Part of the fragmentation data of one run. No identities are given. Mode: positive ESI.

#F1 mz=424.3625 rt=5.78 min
- 111.117/39
- 113.133/21
- 117.091/20
- 133.086/999
- 151.096/84
- 177.112/159
- 195.123/73
- 239.148/210
- 407.336/30

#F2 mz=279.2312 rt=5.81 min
- 105.070/60
- 107.086/554
- 109.101/436
- 111.080/107
- 113.096/52
- 117.070/55
- 119.086/109
- 121.101/511
- 123.117/173
- 125.096/53
- 131.085/119
- 133.101/78
- 135.080/117
- 135.117/563
- 137.096/53
- 137.132/118
- 145.101/104
- 147.117/56
- 149.023/50
- 149.096/151
- 149.132/182
- 151.148/63
- 153.127/999
- 159.116/90
- 163.111/96
- 163.148/79
- 173.132/67
- 177.127/48
- 181.158/63
- 183.138/101
- 219.211/73
- 233.226/95
- 243.210/108
- 251.237/79
- 261.221/175
- 279.231/217

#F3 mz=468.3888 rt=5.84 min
- 111.117/35
- 117.091/43
- 133.086/999
- 177.112/258
- 195.123/52
- 239.149/34
- 283.175/108
- 447.349/26

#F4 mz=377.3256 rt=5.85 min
- 107.070/115
- 111.117/53
- 113.133/37
- 133.086/999
- 151.096/119
- 165.127/68
- 177.112/126
- 195.123/460
- 221.190/47
- 261.221/87
- 359.293/58

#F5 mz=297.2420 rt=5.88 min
- 105.070/52
- 107.086/583
- 109.101/322
- 111.080/56
- 111.117/40
- 119.085/41
- 121.101/999
- 123.117/145
- 125.060/49
- 125.096/45
- 131.085/53
- 133.101/63
- 135.080/41
- 135.117/740
- 137.132/184
- 139.075/68
- 145.101/58
- 147.117/58
- 149.096/62
- 149.132/355
- 151.148/158
- 153.091/44
- 159.117/70
- 161.132/60
- 163.111/44
- 163.148/118
- 165.164/43
- 167.143/381
- 173.132/51
- 177.164/79
- 183.138/56
- 191.179/48
- 233.226/655
- 243.210/215
- 261.220/137
- 279.231/70

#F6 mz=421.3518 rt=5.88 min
- 111.117/56
- 113.133/31
- 125.132/23
- 127.148/25
- 133.086/999
- 151.096/60
- 177.112/112
- 195.123/62
- 239.149/111
- 339.220/22

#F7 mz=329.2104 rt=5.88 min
- 171.080/28
- 187.112/999
- 199.112/49
- 213.127/61
- 227.143/107
- 269.189/133
- 329.211/47

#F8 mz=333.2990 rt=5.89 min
- 107.070/149
- 111.117/74
- 113.133/25
- 133.086/632
- 151.096/999

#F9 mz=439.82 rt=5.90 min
- 102.068/93
- 111.117/38
- 117.091/39
- 124.081/58
- 131.070/28
- 133.086/999
- 134.089/148
- 146.094/32
- 151.097/27
- 177.112/164
- 178.116/42
- 195.122/38
- 239.149/109
- 240.152/73

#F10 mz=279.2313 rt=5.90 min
- 105.070/113
- 107.086/610
- 109.101/528
- 111.081/34
- 119.086/42
- 121.101/999
- 123.117/236
- 125.059/33
- 127.112/50
- 131.085/47
- 133.101/63
- 135.117/657
- 137.132/141
- 139.074/35
- 145.101/100
- 147.117/60
- 149.023/552
- 149.096/43
- 149.132/351
- 151.148/149
- 153.127/53
- 159.117/115
- 161.132/42
- 163.112/49
- 163.148/65
- 167.143/158
- 169.122/283
- 173.132/62
- 175.148/46
- 177.164/38
- 187.147/50
- 219.211/41
- 233.226/390
- 243.209/160
- 261.220/200
- 279.231/153

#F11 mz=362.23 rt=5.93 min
- 133.086/7
- 163.027/6
- 183.077/7
- 205.090/11
- 207.054/12
- 227.104/9
- 233.069/28
- 249.117/12
- 251.079/10
- 271.130/11
- 274.179/10
- 277.095/29
- 296.191/7
- 303.110/7
- 318.206/12
- 321.123/14
- 340.218/113
- 340.720/18
- 362.231/999

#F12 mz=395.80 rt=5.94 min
- 102.068/58
- 107.070/49
- 124.081/42
- 133.086/999
- 134.089/230
- 151.096/73
- 177.112/177
- 178.115/44
- 195.122/320
- 196.126/210
- 378.331/64

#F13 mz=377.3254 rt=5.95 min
- 107.070/105
- 111.117/65
- 133.086/999
- 151.096/147
- 177.112/122
- 195.123/430

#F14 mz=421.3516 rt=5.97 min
- 111.117/53
- 117.091/25
- 133.086/999
- 151.096/73
- 177.112/130
- 195.123/52
- 239.149/103

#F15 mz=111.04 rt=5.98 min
- 102.957/999

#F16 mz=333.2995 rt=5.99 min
- 107.070/115
- 111.117/39
- 113.132/20
- 127.148/21
- 133.086/659
- 146.985/22
- 151.096/999

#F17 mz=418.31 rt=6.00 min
- 102.068/177
- 117.091/25
- 124.081/118
- 131.070/29
- 133.086/999
- 134.089/88
- 155.099/22
- 177.112/187
- 230.153/143
- 252.166/101
- 346.233/28
- 372.250/88
- 390.261/55

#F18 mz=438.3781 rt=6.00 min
- 111.117/39
- 113.133/21
- 117.091/21
- 125.133/28
- 127.148/22
- 133.086/999
- 151.096/73
- 177.112/146
- 195.122/61
- 239.148/257
- 421.354/24

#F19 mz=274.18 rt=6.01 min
- 139.051/11
- 161.064/62
- 163.028/13
- 182.070/13
- 183.078/168
- 189.043/10
- 207.054/20
- 233.070/40
- 251.080/22
- 252.166/17
- 259.085/6
- 274.179/999

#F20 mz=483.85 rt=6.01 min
- 111.117/48
- 113.133/24
- 117.091/32
- 126.136/23
- 133.086/999
- 134.089/320
- 151.096/30
- 177.112/198
- 178.115/108
- 195.123/37
- 239.149/45
- 240.153/24
- 283.175/65
- 284.178/66
- 385.311/27
- 403.321/24
- 447.347/23

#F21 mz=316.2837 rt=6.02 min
- 105.070/68
- 107.086/223
- 109.101/343
- 111.117/343
- 119.085/124
- 121.101/160
- 123.117/477
- 125.096/70
- 125.132/116
- 133.101/213
- 135.117/132
- 137.096/71
- 137.132/105
- 141.127/999
- 147.117/198
- 149.132/123
- 151.112/115
- 151.148/74
- 161.132/182
- 163.148/150
- 165.127/127
- 165.163/90
- 167.143/61
- 169.158/65
- 175.148/126
- 179.143/121
- 179.179/116
- 181.158/81
- 189.163/106
- 193.159/87
- 235.242/131
- 245.226/496
- 253.252/370
- 263.236/323
- 281.247/176
- 299.258/359

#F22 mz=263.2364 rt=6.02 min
- 105.070/167
- 107.086/314
- 109.101/550
- 111.081/39
- 111.117/20
- 113.096/67
- 119.086/280
- 121.101/313
- 123.080/46
- 123.117/315
- 127.112/34
- 133.101/421
- 135.117/256
- 137.096/55
- 137.132/153
- 141.127/135
- 147.116/338
- 149.132/224
- 151.112/63
- 151.148/90
- 161.132/273
- 163.148/174
- 165.164/96
- 175.148/213
- 177.163/44
- 179.179/72
- 181.159/19
- 189.163/118
- 203.179/55
- 205.195/37
- 217.195/20
- 219.211/78
- 245.226/954
- 263.237/999

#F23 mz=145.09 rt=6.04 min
- 103.956/178
- 104.009/31
- 121.966/999
- 122.019/427

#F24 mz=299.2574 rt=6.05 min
- 105.070/42
- 107.086/301
- 109.101/400
- 111.080/37
- 111.117/303
- 119.086/138
- 121.101/158
- 123.117/518
- 125.096/32
- 125.133/76
- 133.101/207
- 135.117/104
- 137.096/42
- 137.132/50
- 139.111/35
- 141.127/999
- 147.117/182
- 149.132/96
- 151.112/103
- 151.148/42
- 155.143/38
- 161.132/140
- 163.148/110
- 165.127/49
- 165.163/41
- 169.158/41
- 175.148/89
- 179.180/42
- 189.164/31
- 193.158/44
- 235.242/40
- 245.226/236
- 253.252/159
- 263.236/91
- 281.245/38
- 299.258/33

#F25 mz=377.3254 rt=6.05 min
- 107.070/107
- 111.117/23
- 133.086/999
- 151.096/168
- 177.112/112
- 195.123/407

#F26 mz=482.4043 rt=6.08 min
- 111.117/29
- 113.133/23
- 117.091/26
- 127.148/24
- 133.086/999
- 177.112/213
- 195.122/50
- 239.149/57
- 283.174/142

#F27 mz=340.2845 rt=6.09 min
- 107.086/25
- 109.101/63
- 111.117/47
- 119.085/24
- 121.101/39
- 123.117/40
- 128.143/29
- 133.101/51
- 135.117/28
- 137.096/30
- 137.132/23
- 142.159/120
- 147.117/44
- 149.132/29
- 151.112/30
- 154.122/46
- 161.132/40
- 163.148/27
- 165.127/22
- 172.133/46
- 175.148/28
- 184.170/30
- 189.164/22
- 245.226/78
- 263.236/125
- 280.263/386
- 298.273/999
- 322.274/82
- 340.284/531

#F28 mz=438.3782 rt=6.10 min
- 111.117/27
- 113.132/21
- 133.086/999
- 151.096/81
- 177.112/149
- 195.123/74
- 239.149/247

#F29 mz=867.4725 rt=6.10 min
- 179.068/41
- 259.034/74
- 315.096/170
- 333.107/47
- 343.164/51
- 371.159/60
- 389.169/244
- 445.232/999

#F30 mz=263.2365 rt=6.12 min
- 105.070/118
- 107.086/176
- 109.101/547
- 111.080/45
- 113.096/36
- 119.086/226
- 121.101/313
- 123.117/273
- 133.101/324
- 135.117/249
- 137.096/50
- 137.132/143
- 147.117/243
- 149.132/204
- 151.112/37
- 151.148/102
- 161.132/280
- 163.148/187
- 165.127/39
- 165.164/129
- 175.148/210
- 177.164/52
- 179.179/112
- 189.164/151
- 199.064/22
- 203.179/58
- 205.195/46
- 217.195/49
- 219.211/70
- 245.226/999
- 263.236/990

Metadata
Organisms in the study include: Homo sapiens, Felis catus
Mass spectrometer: qExactive
Study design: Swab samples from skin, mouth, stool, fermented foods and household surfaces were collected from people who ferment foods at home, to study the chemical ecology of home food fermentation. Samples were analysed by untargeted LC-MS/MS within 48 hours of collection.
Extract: 70% methanol swab extract
Method: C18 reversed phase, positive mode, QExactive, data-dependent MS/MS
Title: Fermentation Festival Samples GNPS
Keywords: Fermentation
Repository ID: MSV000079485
